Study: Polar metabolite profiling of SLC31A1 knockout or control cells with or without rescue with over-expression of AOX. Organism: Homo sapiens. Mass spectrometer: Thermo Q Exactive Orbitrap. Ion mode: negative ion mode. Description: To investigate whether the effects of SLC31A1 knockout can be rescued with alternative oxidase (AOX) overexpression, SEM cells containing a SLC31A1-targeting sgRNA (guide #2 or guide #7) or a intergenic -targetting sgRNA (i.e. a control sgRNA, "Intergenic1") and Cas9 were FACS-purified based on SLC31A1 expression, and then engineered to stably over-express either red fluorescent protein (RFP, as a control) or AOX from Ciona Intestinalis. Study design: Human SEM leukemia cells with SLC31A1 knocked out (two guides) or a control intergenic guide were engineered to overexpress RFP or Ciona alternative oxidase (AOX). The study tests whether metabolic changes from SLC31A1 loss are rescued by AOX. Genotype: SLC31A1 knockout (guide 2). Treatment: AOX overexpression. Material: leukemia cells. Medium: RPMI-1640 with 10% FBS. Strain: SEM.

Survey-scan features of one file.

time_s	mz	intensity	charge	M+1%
1076	188.940	3.2e7	-	-
1076	440.861	2.2e7	1	5
1076	268.925	2.2e7	1	2
1076	347.886	1.9e7	1	5
1076	367.883	1.6e7	-	-
1076	506.832	1.4e7	1	6
1076	612.800	1.3e7	1	8
1076	100.986	1.1e7	-	-
1076	824.730	8.8e6	1	10
1076	546.825	8.3e6	1	8
1076	718.765	5.9e6	1	10
1076	665.781	3.5e6	-	-
1076	685.780	3.3e6	-	-
1076	559.816	3.1e6	-	-
1076	314.900	2.3e6	1	4
1076	144.976	2.0e6	-	-
1076	399.885	1.6e6	-	-
1078	228.932	7.4e7	-	-
1078	632.796	2.7e6	-	-
1078	122.968	3.3e7	-	-
1078	166.958	1.3e7	1	3
1078	376.907	2.3e6	-	-
1078	187.956	1.9e6	-	-
1078	309.951	1.8e6	1	8
1079	145.984	3.3e6	-	-
1091	94.981	3.5e6	-	-
1091	145.984	2.1e6	-	-
1097	310.878	4.8e6	-	-
1097	350.871	3.8e6	1	4
1097	416.843	3.4e6	1	5
1097	456.835	1.8e6	1	7
1102	244.906	6.7e6	-	-
1103	204.914	8.3e6	1	3
1103	178.934	4.8e6	1	1
1103	366.845	1.8e6	1	3
1104	326.852	2.5e6	1	4
1105	182.932	2.6e6	1	3
1106	138.942	4.1e6	-	-
1106	260.880	3.3e6	-	-
1109	220.887	4.8e6	-	-
1109	116.960	4.0e6	-	-
1109	95.986	1.7e6	-	-
1126	122.968	3.1e6	-	-
1145	94.981	3.0e6	-	-
1151	94.981	2.9e6	-	-
1160	94.981	2.7e6	-	-
1177	94.981	2.7e6	-	-
1185	94.981	2.7e6	-	-
